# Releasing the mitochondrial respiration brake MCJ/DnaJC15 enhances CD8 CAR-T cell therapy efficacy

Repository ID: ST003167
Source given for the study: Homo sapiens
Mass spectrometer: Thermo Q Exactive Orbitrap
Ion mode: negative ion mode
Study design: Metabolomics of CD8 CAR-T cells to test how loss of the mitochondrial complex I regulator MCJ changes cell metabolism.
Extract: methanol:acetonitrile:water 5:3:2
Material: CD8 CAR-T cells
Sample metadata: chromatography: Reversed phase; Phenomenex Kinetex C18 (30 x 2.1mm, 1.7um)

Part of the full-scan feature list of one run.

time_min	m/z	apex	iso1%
0.85	73.028	6.9e4	-
0.86	158.938	4.5e4	-
0.86	114.935	7.7e5	-
0.86	99.924	5.7e4	-
0.86	142.943	1.4e4	-
0.86	162.838	1.3e4	-
0.86	255.822	1.1e4	-
0.86	106.979	8.8e3	-
0.86	180.878	8.3e3	-
0.86	492.126	6.7e3	-
0.86	145.922	5.4e3	-
0.87	197.807	1.6e5	3
0.87	195.810	1.2e5	-
0.87	71.012	7.7e4	-
0.87	155.873	6.0e4	-
0.87	248.973	2.0e4	-
0.87	201.801	1.5e4	-
0.87	156.990	1.3e4	-
0.87	193.815	8.5e3	-
0.87	490.129	6.6e3	-
0.87	219.845	5.3e3	-
0.88	103.039	1.2e5	-
0.88	127.014	5.6e4	-
0.88	82.953	3.1e4	-
0.88	84.950	1.2e4	-
0.89	174.950	6.0e3	-
0.91	99.007	9.7e3	-
0.93	89.023	1.5e6	-
0.93	73.028	6.6e4	-
0.94	132.867	8.9e4	-
0.94	134.864	6.4e4	-
0.94	136.862	3.0e4	-
0.94	785.671	2.8e4	58
0.94	473.385	1.2e4	-
0.94	174.933	8.4e3	-
0.94	701.594	5.1e3	48
0.95	71.012	6.9e4	-
0.96	117.918	3.6e4	-
0.97	533.406	1.7e4	42
0.98	71.012	6.6e4	-
0.98	99.924	4.6e4	-
0.98	116.919	1.5e5	-
0.98	142.924	6.5e3	-
0.99	170.832	7.9e3	-
